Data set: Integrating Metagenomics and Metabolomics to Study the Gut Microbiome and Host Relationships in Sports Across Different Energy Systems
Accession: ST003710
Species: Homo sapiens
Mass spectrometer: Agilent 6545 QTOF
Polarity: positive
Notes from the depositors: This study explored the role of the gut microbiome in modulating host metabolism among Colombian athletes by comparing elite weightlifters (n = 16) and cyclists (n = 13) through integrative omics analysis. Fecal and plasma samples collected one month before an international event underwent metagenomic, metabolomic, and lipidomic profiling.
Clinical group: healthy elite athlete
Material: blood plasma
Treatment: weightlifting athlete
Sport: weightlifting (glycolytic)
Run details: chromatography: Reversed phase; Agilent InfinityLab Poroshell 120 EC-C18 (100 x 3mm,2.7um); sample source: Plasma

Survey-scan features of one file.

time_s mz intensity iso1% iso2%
952 796.744 1.7e3 - -
952 837.675 1.6e3 - -
952 309.279 1.4e3 - -
953 822.596 5.2e3 47 -
953 408.336 4.3e3 - -
953 577.388 4.1e3 48 -
953 790.676 3.2e3 - -
953 455.336 2.9e3 - -
953 751.548 1.9e3 - -
953 818.651 1.8e3 - -
953 825.617 1.5e3 - -
954 823.502 6.1e3 - -
954 767.539 5.6e3 - -
954 395.221 5.4e3 - -
954 835.662 4.8e3 - -
954 816.641 3.9e3 - -
954 814.571 3.5e3 57 -
954 844.620 3.4e3 - -
954 770.511 3.1e3 - -
954 535.400 2.9e3 - -
954 824.649 2.9e3 61 -
954 830.689 2.8e3 - -
954 825.518 2.7e3 - -
954 728.564 2.6e3 - -
954 751.563 2.4e3 - -
954 791.627 2.1e3 - -
954 755.607 2.1e3 - -
954 872.549 2.1e3 - -
954 163.149 1.9e3 - -
954 775.635 1.9e3 - -
954 520.407 1.7e3 - -
954 816.687 1.6e3 - -
954 398.233 1.5e3 - -
954 876.681 1.5e3 - -
955 822.483 5.4e3 - -
955 826.558 3.1e3 - -
955 740.559 3.0e3 - -
955 842.602 2.9e3 - -
955 739.573 1.7e3 - -
955 838.678 1.6e3 - -
955 849.654 1.6e3 - -
955 803.666 1.6e3 - -
955 779.600 1.5e3 - -
956 789.669 5.2e3 - -
956 282.280 4.9e3 - -
956 303.306 4.8e3 - -
956 423.307 4.5e3 - -
956 385.352 4.1e3 - -
956 69.070 4.0e3 - -
956 114.092 3.9e3 - -
956 184.170 3.8e3 - -
956 240.233 3.6e3 - -
956 203.144 3.6e3 - -
956 212.201 3.5e3 - -
956 254.248 3.5e3 - -
956 156.138 3.4e3 - -
956 824.614 3.0e3 - -
956 748.613 2.9e3 - -
956 268.264 2.9e3 - -
956 100.076 2.6e3 - -
956 296.296 2.3e3 - -
956 127.148 2.1e3 - -
956 293.175 1.9e3 - -
956 816.702 1.9e3 - -
957 565.406 4.2e3 - -
957 97.101 3.6e3 - -
957 177.112 2.1e3 - -
957 149.133 2.0e3 - -
957 766.654 1.7e3 - -
957 304.333 1.6e3 - -
958 748.581 2.2e3 - -
958 501.394 2.1e3 - -
958 735.611 2.0e3 - -
959 540.500 7.7e3 40 -
959 299.258 5.4e3 - -
959 95.086 2.6e3 - -
959 776.574 2.3e3 - -
959 119.086 2.3e3 - -
959 593.476 2.3e3 - -
959 756.666 1.9e3 - -
960 317.269 6.3e3 - -
960 253.253 5.4e3 - -
960 207.175 5.2e3 - -
960 557.457 4.5e3 - -
960 263.237 3.4e3 - -
960 133.101 3.1e3 - -
960 123.117 2.9e3 - -
960 105.070 2.1e3 - -
960 733.663 1.9e3 - -
960 888.516 1.8e3 - -
960 589.445 1.8e3 - -
960 805.491 1.7e3 - -
960 584.482 1.5e3 - -
960 747.662 1.4e3 - -
961 735.571 6.5e3 42 -
961 821.624 6.4e3 - -
961 888.486 1.7e3 - -
961 886.515 1.7e3 - -
961 899.495 1.5e3 - -
962 612.557 5.8e3 - -
